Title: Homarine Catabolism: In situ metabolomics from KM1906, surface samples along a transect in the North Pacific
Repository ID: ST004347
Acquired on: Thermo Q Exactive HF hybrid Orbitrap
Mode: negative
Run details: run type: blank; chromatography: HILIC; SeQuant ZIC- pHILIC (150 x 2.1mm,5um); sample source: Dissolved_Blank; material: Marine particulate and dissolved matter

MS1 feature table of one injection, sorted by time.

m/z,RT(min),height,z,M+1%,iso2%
248.072,2.09,2.3e5,-,-,-
206.163,2.10,7.1e4,-,-,-
388.050,2.12,2.1e5,-,-,-
204.030,2.12,2.1e5,-,-,-
225.067,2.12,1.7e5,-,-,-
260.982,2.12,1.4e5,-,-,-
227.113,2.12,1.2e5,-,-,-
220.989,2.13,1.7e5,-,-,-
239.000,2.13,1.2e5,-,-,-
141.091,2.13,7.5e4,-,-,-
421.004,2.15,2.4e5,-,-,-
166.014,2.15,2.3e5,-,-,-
450.951,2.15,1.6e5,-,-,-
200.006,2.15,1.5e5,-,-,-
129.055,2.15,1.5e5,-,-,-
293.177,2.15,1.2e5,-,-,-
282.990,2.15,1.1e5,-,-,-
150.001,2.15,7.7e4,-,-,-
283.985,2.15,6.5e4,-,-,-
146.097,2.15,6.4e4,-,-,-
154.087,2.16,1.8e5,-,-,-
151.039,2.18,1.4e5,-,-,-
168.030,2.18,9.2e4,-,-,-
235.972,2.18,9.2e4,-,-,-
100.039,2.18,5.9e4,-,-,-
124.042,2.18,5.6e4,-,-,-
159.056,2.19,1.6e5,-,-,-
234.023,2.19,1.5e5,-,-,-
160.040,2.19,1.3e5,-,-,-
149.060,2.19,1.2e5,-,-,-
147.044,2.19,1.1e5,-,-,-
193.050,2.19,9.6e4,-,-,-
171.012,2.21,2.8e5,-,-,-
193.077,2.21,2.2e5,-,-,-
211.007,2.21,1.1e5,-,-,-
87.008,2.21,6.0e4,-,-,-
231.041,2.21,5.3e4,-,-,-
265.063,2.22,1.5e5,-,-,-
203.035,2.22,7.4e4,-,-,-
205.025,2.22,7.2e4,-,-,-
189.030,2.24,3.2e5,-,-,-
200.035,2.24,3.2e5,-,-,-
223.051,2.24,3.0e5,-,-,-
161.024,2.24,3.0e5,-,-,-
136.040,2.24,2.5e5,-,-,-
226.010,2.24,2.2e5,-,-,-
169.040,2.24,1.9e5,-,-,-
239.046,2.24,1.8e5,-,-,-
131.071,2.24,1.6e5,-,-,-
199.097,2.24,1.5e5,-,-,-
166.081,2.24,1.5e5,-,-,-
190.051,2.24,1.5e5,-,-,-
264.067,2.24,1.5e5,-,-,-
168.045,2.24,1.4e5,-,-,-
170.061,2.24,1.4e5,-,-,-
221.072,2.24,1.3e5,-,-,-
174.019,2.24,1.3e5,-,-,-
173.035,2.24,1.1e5,-,-,-
216.030,2.24,1.1e5,-,-,-
197.072,2.24,9.6e4,-,-,-
181.025,2.24,8.8e4,-,-,-
111.019,2.24,8.2e4,-,-,-
184.040,2.24,7.2e4,-,-,-
249.970,2.24,6.6e4,-,-,-
197.036,2.25,3.1e5,-,-,-
211.051,2.25,3.1e5,-,-,-
195.056,2.25,3.1e5,-,-,-
142.065,2.25,3.0e5,-,-,-
200.072,2.25,3.0e5,-,-,-
214.051,2.25,2.7e5,-,-,-
173.118,2.25,2.4e5,-,-,-
118.029,2.25,2.0e5,-,-,-
162.055,2.25,2.0e5,-,-,-
253.062,2.25,2.0e5,-,-,-
164.071,2.25,1.8e5,-,-,-
190.014,2.25,1.8e5,-,-,-
159.102,2.25,1.7e5,-,-,-
178.087,2.25,1.7e5,-,-,-
122.071,2.25,1.6e5,-,-,-
202.051,2.25,1.5e5,-,-,-
171.056,2.25,1.5e5,-,-,-
241.062,2.25,1.4e5,-,-,-
215.046,2.25,1.3e5,-,-,-
213.030,2.25,1.3e5,-,-,-
187.097,2.25,1.3e5,-,-,-
178.006,2.25,1.2e5,-,-,-
228.030,2.25,1.2e5,-,-,-
203.046,2.25,1.2e5,-,-,-
176.035,2.25,1.1e5,-,-,-
119.024,2.25,1.1e5,-,-,-
127.076,2.25,9.8e4,-,-,-
227.046,2.25,9.7e4,-,-,-
122.060,2.25,9.6e4,-,-,-
98.024,2.27,2.5e5,-,-,-
171.066,2.27,1.2e5,-,-,-
92.024,2.27,1.1e5,-,-,-
206.046,2.27,9.3e4,-,-,-
125.035,2.27,5.3e4,-,-,-
178.014,2.28,2.1e5,-,-,-
143.061,2.28,1.0e5,-,-,-
